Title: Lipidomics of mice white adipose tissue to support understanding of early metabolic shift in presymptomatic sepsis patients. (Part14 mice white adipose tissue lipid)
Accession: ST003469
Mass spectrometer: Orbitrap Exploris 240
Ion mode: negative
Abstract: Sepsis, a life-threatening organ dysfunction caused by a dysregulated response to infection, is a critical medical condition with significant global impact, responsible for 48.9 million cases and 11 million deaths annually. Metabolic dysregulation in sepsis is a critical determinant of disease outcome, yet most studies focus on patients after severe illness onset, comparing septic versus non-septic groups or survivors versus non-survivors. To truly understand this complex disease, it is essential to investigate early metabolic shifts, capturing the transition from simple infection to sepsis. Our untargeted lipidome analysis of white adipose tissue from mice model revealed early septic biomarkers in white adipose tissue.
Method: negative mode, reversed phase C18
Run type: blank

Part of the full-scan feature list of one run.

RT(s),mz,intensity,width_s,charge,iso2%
846,1270.070,4.6e5,4,1,68
846,1370.155,3.9e5,13,1,-
846,1268.072,3.0e5,5,1,-
846,1185.178,2.6e5,5,1,98
846,1182.204,1.5e5,4,1,78
846,1260.044,1.2e5,4,1,96
846,1284.107,1.2e5,11,1,-
846,1480.053,1.1e5,10,1,92
847,1229.204,8.4e5,5,1,105
847,1151.195,6.7e5,5,1,-
847,1204.099,5.9e5,5,-,-
847,1214.128,5.1e5,6,1,-
847,1179.194,4.8e5,3,1,-
847,937.111,1.8e5,6,1,47
847,936.111,1.5e5,12,-,-
847,1314.111,1.2e5,3,-,-
847,1150.137,9.9e5,3,1,44
847,1205.100,7.1e5,5,1,84
847,1149.142,6.1e5,4,-,-
847,1140.107,3.8e5,4,1,81
847,1139.240,2.7e5,3,1,84
847,1138.108,2.5e5,3,1,-
847,1421.177,1.6e5,5,1,-
847,1374.175,1.3e5,12,-,-
847,1347.156,1.3e5,6,-,-
847,1225.220,1.1e5,4,-,-
849,1296.145,3.1e5,3,1,-
849,207.837,2.1e5,11,-,-
849,205.840,2.0e5,10,-,-
849,1323.248,1.9e5,2,-,-
849,1314.203,1.2e5,6,-,-
849,229.920,1.2e5,10,-,-
849,1013.199,1.2e5,3,-,-
849,1444.076,1.1e5,5,1,52
849,1242.238,4.9e5,3,1,108
849,1320.256,4.5e5,3,1,-
849,1241.236,3.8e5,3,-,-
849,1259.173,3.0e5,3,1,88
849,1270.248,2.4e5,3,-,-
849,996.077,2.4e5,4,1,52
849,995.078,2.3e5,3,-,-
849,219.845,2.2e5,11,-,-
849,1285.193,2.0e5,4,1,78
849,1258.171,1.9e5,3,-,-
849,221.842,1.8e5,11,-,-
849,1294.144,1.7e5,3,1,-
849,1373.178,1.7e5,8,-,-
849,439.888,1.5e5,13,-,-
849,1374.080,1.5e5,5,1,92
849,1361.207,1.4e5,5,-,-
849,1284.197,1.3e5,3,-,-
849,1263.161,1.1e5,7,-,-
849,1383.111,1.1e5,3,1,93
849,1306.196,1.0e5,3,-,-
850,521.082,4.9e5,5,1,27
850,1179.176,4.5e5,4,-,-
850,1364.211,1.6e5,3,-,-
850,611.133,1.4e5,3,-,-
850,1071.167,1.1e5,10,-,-
851,1265.229,6.8e5,10,-,-
851,1426.179,3.0e5,8,-,-
851,1143.209,2.5e5,6,-,-
851,1424.176,2.0e5,8,-,-
851,1145.205,2.0e5,3,1,-
851,1190.235,9.4e5,5,1,62
851,1294.225,5.8e5,8,1,-
851,1100.195,5.6e5,9,1,75
851,789.144,5.3e5,4,1,66
851,1146.096,4.5e5,4,1,68
851,1055.245,3.9e5,5,-,-
851,1145.095,3.6e5,8,-,-
851,1298.221,1.8e5,7,-,-
851,1437.165,1.8e5,5,-,-
851,1012.200,1.7e5,8,-,-
851,1011.131,1.5e5,2,-,-
851,1041.213,1.3e5,7,-,-
851,949.163,1.1e5,11,-,-
852,1354.192,9.9e5,12,1,78
852,1348.324,9.7e5,4,1,86
852,1322.535,7.2e5,3,1,-
852,1101.270,7.0e5,3,1,34
852,1347.325,6.5e5,5,-,-
852,1099.271,6.0e5,3,1,-
852,298.046,5.6e5,3,-,-
852,1056.244,5.2e5,4,1,81
852,203.074,5.1e5,3,-,-
852,1321.535,4.8e5,3,-,-
852,875.144,4.2e5,9,1,58
852,671.099,3.3e5,4,-,-
852,1438.161,3.3e5,5,1,104
852,951.233,3.3e5,4,1,77
852,803.195,3.2e5,5,1,-
852,299.044,2.9e5,3,-,-
852,1336.301,2.9e5,5,-,-
852,729.177,2.8e5,5,-,-
852,1436.312,2.6e5,3,1,-
852,1265.142,2.0e5,5,-,-
852,609.557,2.0e5,7,-,-
852,1335.306,1.9e5,4,-,-
852,877.213,1.8e5,4,-,-
